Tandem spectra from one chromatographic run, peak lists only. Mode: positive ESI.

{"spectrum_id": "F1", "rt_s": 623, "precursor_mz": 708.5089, "mass": [439.2074, 495.2608, 496.2702, 551.3293, 552.3281, 607.3911, 608.3905, 609.3879, 663.4523, 664.4562], "height": [10, 63, 28, 100, 28, 69, 20, 10, 41, 19]}

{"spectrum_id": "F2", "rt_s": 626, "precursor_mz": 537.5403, "mass": [190.8681, 281.2985, 282.2804, 283.2743, 299.3085, 318.7998, 346.1927, 385.2290, 408.7918, 426.8087], "height": [7, 13, 100, 30, 20, 8, 8, 7, 14, 7]}

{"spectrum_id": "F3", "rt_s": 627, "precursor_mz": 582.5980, "mass": [167.1995, 281.2922, 282.2783, 283.2719, 283.2951, 299.3050, 300.3080, 501.9290, 537.5387, 539.5415], "height": [5, 12, 100, 14, 14, 59, 6, 5, 20, 5]}

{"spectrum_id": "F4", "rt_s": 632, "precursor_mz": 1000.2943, "mass": [281.0531, 299.0626, 355.0692, 356.0667, 371.0948, 372.1017, 429.0693, 429.0956, 431.0940, 445.1285], "height": [35, 63, 100, 65, 57, 32, 34, 46, 36, 40]}

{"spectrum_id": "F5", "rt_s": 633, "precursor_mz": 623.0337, "mass": [331.9565, 393.9551, 393.9861, 455.9773, 475.9811, 477.9938, 540.0076, 540.0587, 558.0110, 623.0297], "height": [30, 24, 32, 34, 24, 30, 78, 22, 38, 100]}

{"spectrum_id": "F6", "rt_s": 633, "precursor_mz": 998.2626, "mass": [355.0483, 355.0865, 356.0408, 357.0503, 359.0006, 371.0798, 371.1151, 372.0839, 429.0663, 429.0887], "height": [100, 68, 31, 41, 46, 45, 29, 30, 27, 24]}

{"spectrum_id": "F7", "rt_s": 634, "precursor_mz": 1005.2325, "mass": [221.2534, 356.0681, 359.0335, 376.9099, 430.9319, 431.0519, 489.8101, 1003.1876, 1003.2163, 1003.2651], "height": [21, 43, 23, 21, 22, 24, 22, 87, 82, 100]}

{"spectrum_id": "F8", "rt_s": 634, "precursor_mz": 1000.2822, "mass": [223.0705, 281.0491, 299.0602, 300.0652, 355.0644, 356.0746, 357.0699, 371.0986, 372.0902, 429.0979], "height": [29, 39, 21, 22, 100, 51, 28, 34, 21, 32]}

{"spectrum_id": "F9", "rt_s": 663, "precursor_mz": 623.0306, "mass": [386.0880, 396.9642, 455.9863, 472.3647, 477.9855, 540.0161, 541.0209, 580.0369, 621.4258, 623.0261], "height": [13, 15, 13, 12, 16, 100, 24, 13, 15, 60]}

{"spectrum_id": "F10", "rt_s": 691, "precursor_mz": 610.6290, "mass": [222.9774, 281.3030, 282.2811, 299.3122, 300.2992, 309.3271, 310.3098, 327.3354, 565.5690, 608.0691], "height": [15, 15, 74, 15, 15, 38, 100, 19, 17, 16]}

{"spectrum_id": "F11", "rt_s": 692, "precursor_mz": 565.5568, "mass": [281.2955, 282.2797, 283.2796, 299.2991, 310.3088, 311.3101, 327.3256, 397.1457, 456.9136, 565.5598], "height": [16, 100, 19, 12, 78, 26, 12, 11, 11, 12]}

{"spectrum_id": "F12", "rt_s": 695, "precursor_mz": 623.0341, "mass": [204.0463, 291.9213, 354.9388, 393.9741, 455.9815, 478.0045, 540.0341, 540.0819, 541.0052, 558.0202], "height": [24, 24, 24, 37, 32, 32, 100, 39, 32, 46]}

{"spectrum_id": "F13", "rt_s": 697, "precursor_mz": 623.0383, "mass": [343.0060, 414.9764, 415.9794, 455.9629, 455.9924, 475.9863, 477.9612, 539.9971, 558.0007, 623.0301], "height": [13, 13, 15, 13, 15, 17, 13, 78, 17, 100]}

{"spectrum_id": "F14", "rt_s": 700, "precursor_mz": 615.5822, "mass": [116.9709, 194.0217, 216.9291, 220.9747, 400.9723, 408.9544, 445.0176, 582.8724, 613.3704, 615.5820], "height": [17, 14, 16, 20, 15, 15, 13, 22, 14, 100]}

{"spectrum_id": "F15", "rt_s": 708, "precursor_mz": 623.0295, "mass": [269.9413, 373.9683, 393.9651, 413.9693, 475.9868, 477.0113, 477.9894, 540.0040, 558.0173, 623.0361], "height": [26, 22, 24, 28, 20, 19, 30, 93, 57, 100]}

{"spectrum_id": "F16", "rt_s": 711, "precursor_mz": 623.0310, "mass": [129.9828, 177.0155, 333.9314, 351.9611, 393.9665, 455.9779, 476.0003, 477.9919, 539.9951, 623.0280], "height": [9, 9, 9, 9, 14, 11, 13, 18, 52, 100]}

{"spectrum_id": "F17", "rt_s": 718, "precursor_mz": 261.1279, "mass": [133.9754, 135.0905, 149.0598, 153.0374, 185.0864, 188.9545, 192.8553, 215.8196, 216.1092, 220.8790], "height": [66, 71, 57, 58, 100, 61, 54, 77, 64, 66]}

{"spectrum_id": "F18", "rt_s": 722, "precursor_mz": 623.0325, "mass": [267.9406, 321.1309, 371.9631, 413.9828, 455.9871, 478.0153, 540.0106, 540.0603, 558.0182, 623.0288], "height": [16, 18, 17, 15, 14, 19, 100, 15, 41, 100]}

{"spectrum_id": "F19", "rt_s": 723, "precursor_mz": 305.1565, "mass": [126.9766, 286.2326, 303.1439], "height": [100, 79, 82]}

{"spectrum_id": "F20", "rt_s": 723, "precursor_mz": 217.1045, "mass": [142.0362, 147.0746, 159.0885, 172.1113, 187.1087, 201.1213, 217.1033], "height": [8, 9, 10, 13, 7, 8, 100]}

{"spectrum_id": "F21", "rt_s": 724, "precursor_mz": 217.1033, "mass": [135.0569, 136.0741, 170.1199, 175.1360, 189.1703, 190.1403, 217.0999], "height": [11, 10, 4, 15, 14, 9, 100]}

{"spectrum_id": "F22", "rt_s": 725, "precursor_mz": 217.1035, "mass": [131.9778, 132.0624, 146.0961, 147.0659, 149.0834, 150.0879, 160.1077, 161.0925, 202.1263, 217.1073], "height": [9, 15, 8, 8, 11, 10, 15, 15, 6, 100]}

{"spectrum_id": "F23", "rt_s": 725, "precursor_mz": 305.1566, "mass": [98.9530, 205.0435, 217.8836, 219.8654, 222.1772, 302.2750], "height": [73, 84, 100, 69, 54, 33]}

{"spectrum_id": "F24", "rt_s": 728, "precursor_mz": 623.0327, "mass": [309.9512, 415.9713, 455.9941, 475.9912, 477.9851, 540.0078, 540.0781, 557.9761, 558.0153, 623.0269], "height": [17, 26, 25, 51, 76, 100, 18, 21, 48, 100]}

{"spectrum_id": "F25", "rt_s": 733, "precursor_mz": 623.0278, "mass": [290.9269, 331.9631, 393.9757, 475.9932, 478.0031, 540.0056, 540.0778, 540.9988, 558.0067, 623.0335], "height": [21, 19, 22, 20, 31, 100, 30, 17, 33, 67]}

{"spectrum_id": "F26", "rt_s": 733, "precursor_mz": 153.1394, "mass": [96.0849, 98.0716, 109.0584, 110.0817, 112.0569, 122.0844, 124.1043, 125.1057, 151.0786, 153.1362], "height": [14, 9, 7, 7, 8, 10, 9, 14, 7, 100]}

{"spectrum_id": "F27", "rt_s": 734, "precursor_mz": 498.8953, "mass": [124.0851, 158.9625, 158.9879, 184.8788, 226.9523, 327.0930, 368.7827, 368.8199, 439.7921, 483.0367], "height": [12, 82, 17, 12, 100, 11, 10, 13, 10, 12]}

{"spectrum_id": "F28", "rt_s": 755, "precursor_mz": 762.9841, "mass": [540.0102, 602.0297, 675.9619, 677.9498, 678.9515, 695.9761, 705.9617, 721.9389, 739.9691, 740.0123], "height": [23, 43, 17, 100, 26, 36, 14, 54, 32, 18]}

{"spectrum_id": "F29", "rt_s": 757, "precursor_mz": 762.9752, "mass": [540.0053, 602.0228, 677.9708, 678.9866, 695.9625, 696.0142, 721.8864, 721.9473, 722.9385, 739.9594], "height": [13, 33, 100, 19, 27, 27, 16, 62, 19, 21]}

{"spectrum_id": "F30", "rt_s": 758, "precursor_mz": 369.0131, "mass": [100.9715, 170.9267, 246.8114, 278.9785, 280.9810, 284.2922, 299.7739, 309.9977, 331.9540, 367.2099], "height": [89, 68, 84, 85, 71, 84, 71, 88, 98, 100]}

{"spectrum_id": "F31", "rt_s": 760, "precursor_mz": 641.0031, "mass": [230.8912, 248.9022, 266.9108, 290.9214, 294.8662, 334.7971, 375.7526, 528.9362, 562.7046, 602.0197], "height": [69, 34, 27, 34, 36, 31, 39, 34, 28, 100]}

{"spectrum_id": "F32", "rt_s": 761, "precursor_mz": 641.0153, "mass": [235.0039, 248.8627, 331.9518, 418.7705, 433.8193, 558.0049, 575.6133, 602.0051, 602.0319, 622.0269], "height": [30, 37, 29, 28, 27, 34, 31, 85, 100, 50]}

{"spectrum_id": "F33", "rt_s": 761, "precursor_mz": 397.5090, "mass": [113.9608, 115.9581, 116.9601, 133.9683, 247.9319, 286.9704, 295.9859, 298.9769, 308.9854, 328.9787], "height": [14, 100, 18, 23, 14, 15, 14, 13, 13, 20]}

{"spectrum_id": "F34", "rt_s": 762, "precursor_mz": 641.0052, "mass": [211.0805, 246.8700, 464.1470, 464.6981, 472.8517, 557.6796, 580.3203, 601.9932, 602.0331, 603.0145], "height": [29, 40, 50, 39, 29, 37, 30, 91, 100, 50]}

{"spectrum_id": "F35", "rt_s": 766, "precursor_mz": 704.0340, "mass": [202.8665, 329.1974, 417.8157, 602.0308, 623.0816, 640.4716, 644.0138, 645.0182, 647.0137, 685.9891], "height": [13, 15, 13, 28, 13, 14, 100, 25, 13, 16]}

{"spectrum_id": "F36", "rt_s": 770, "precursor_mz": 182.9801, "mass": [95.9777, 97.9695, 98.9660, 111.9682, 113.9684, 126.9719, 131.9760, 136.9617, 137.9566, 155.9714], "height": [18, 100, 16, 12, 57, 12, 23, 13, 20, 17]}

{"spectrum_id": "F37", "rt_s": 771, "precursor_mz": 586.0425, "mass": [168.9954, 202.8765, 266.9292, 269.9183, 331.9440, 333.3002, 393.9324, 475.9881, 499.9825, 558.0070], "height": [22, 14, 19, 16, 15, 14, 20, 16, 17, 100]}

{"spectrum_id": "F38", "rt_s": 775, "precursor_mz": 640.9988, "mass": [309.9837, 339.0160, 403.7499, 532.7156, 539.9644, 556.0430, 577.7045, 602.0147, 602.0490, 603.0754], "height": [27, 30, 28, 26, 28, 36, 28, 100, 87, 35]}

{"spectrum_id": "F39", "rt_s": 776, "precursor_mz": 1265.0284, "mass": [349.1733, 363.7849, 621.9734, 622.1002, 643.9720, 644.0554, 644.9589, 645.0146, 645.0677, 680.7215], "height": [15, 17, 18, 19, 33, 100, 14, 20, 34, 20]}

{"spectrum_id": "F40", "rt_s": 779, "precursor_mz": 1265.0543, "mass": [609.6732, 623.0151, 634.6073, 643.9808, 644.0267, 644.9520, 645.0272, 684.6564, 722.0097, 773.9056], "height": [12, 12, 9, 83, 100, 13, 12, 9, 9, 9]}

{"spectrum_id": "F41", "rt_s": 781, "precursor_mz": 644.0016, "mass": [210.0144, 274.8139, 312.9630, 356.8129, 502.0025, 517.9153, 602.0250, 603.0148, 617.9828, 620.9649], "height": [21, 23, 21, 20, 18, 23, 100, 20, 26, 23]}

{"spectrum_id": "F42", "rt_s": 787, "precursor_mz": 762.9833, "mass": [218.9097, 393.9705, 540.0036, 602.0179, 677.9629, 678.9848, 695.9844, 696.9703, 721.9561, 739.9692], "height": [15, 17, 39, 48, 100, 15, 31, 16, 77, 21]}

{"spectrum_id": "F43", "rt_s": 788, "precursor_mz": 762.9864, "mass": [455.9800, 539.9815, 601.9660, 602.0247, 622.0182, 677.9546, 695.9661, 721.9435, 722.9556, 739.9470], "height": [17, 17, 21, 33, 17, 100, 74, 84, 43, 31]}

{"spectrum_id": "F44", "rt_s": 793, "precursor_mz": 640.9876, "mass": [270.9622, 351.8834, 375.9182, 430.5256, 539.9894, 581.9617, 601.9337, 602.0117, 602.9968, 625.6735], "height": [20, 22, 16, 16, 17, 17, 27, 100, 30, 17]}

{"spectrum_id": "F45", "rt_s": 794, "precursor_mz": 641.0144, "mass": [216.8951, 413.0352, 477.9688, 517.9899, 537.9979, 582.0179, 602.0131, 603.0201, 617.9517, 625.7756], "height": [12, 11, 19, 25, 13, 11, 100, 17, 9, 9]}

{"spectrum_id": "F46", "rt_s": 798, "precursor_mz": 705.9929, "mass": [358.9133, 426.8339, 457.9698, 516.8333, 582.0567, 602.0413, 622.0019, 644.0201, 644.0870, 705.9883], "height": [19, 13, 13, 12, 17, 45, 15, 100, 15, 62]}

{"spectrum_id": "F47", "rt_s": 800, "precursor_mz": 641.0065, "mass": [271.9828, 277.1302, 290.9652, 414.0096, 455.1594, 581.9748, 582.0366, 602.0211, 602.0710, 603.0224], "height": [14, 21, 16, 14, 14, 18, 39, 100, 53, 16]}

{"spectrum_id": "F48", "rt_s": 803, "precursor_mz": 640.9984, "mass": [288.9519, 309.9221, 438.8888, 538.0060, 601.9858, 602.0352, 602.0667, 603.0750, 606.4174, 640.9940], "height": [17, 19, 18, 23, 61, 100, 67, 26, 17, 17]}

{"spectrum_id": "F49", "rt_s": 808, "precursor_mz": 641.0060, "mass": [289.9621, 300.9896, 444.0089, 450.9022, 540.9797, 583.0400, 602.0327, 602.9963, 619.9597, 640.9998], "height": [12, 14, 10, 9, 10, 10, 100, 11, 14, 12]}

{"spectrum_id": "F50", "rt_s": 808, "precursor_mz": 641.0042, "mass": [318.9981, 319.9994, 455.9949, 536.7393, 537.9982, 602.0217, 603.0317, 619.9645, 622.0308, 641.0004], "height": [10, 13, 9, 12, 10, 100, 12, 10, 15, 23]}

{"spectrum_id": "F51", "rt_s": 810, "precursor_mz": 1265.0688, "mass": [343.1410, 546.7373, 553.6393, 600.6817, 602.5777, 643.9720, 644.0307, 644.9753, 819.0138, 874.4152], "height": [11, 10, 14, 16, 10, 36, 100, 13, 11, 9]}

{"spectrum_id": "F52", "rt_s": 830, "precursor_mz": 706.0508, "mass": [356.8649, 417.2740, 551.9106, 602.0536, 639.9131, 643.9969, 644.0435, 645.0192, 645.0532, 659.0054], "height": [15, 14, 13, 100, 13, 37, 55, 15, 17, 14]}

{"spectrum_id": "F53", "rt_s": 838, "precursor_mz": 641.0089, "mass": [299.9818, 473.9159, 511.3224, 539.9852, 583.0521, 597.9448, 601.9476, 602.0199, 603.0149, 641.0106], "height": [16, 19, 13, 18, 16, 17, 29, 100, 23, 30]}

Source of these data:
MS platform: maXis
Run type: blank
Method: UPLC C18 reversed phase, maXis Q-TOF, ESI positive
Title: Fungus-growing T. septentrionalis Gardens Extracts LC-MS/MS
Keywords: Trachymyrmex septentrionalis
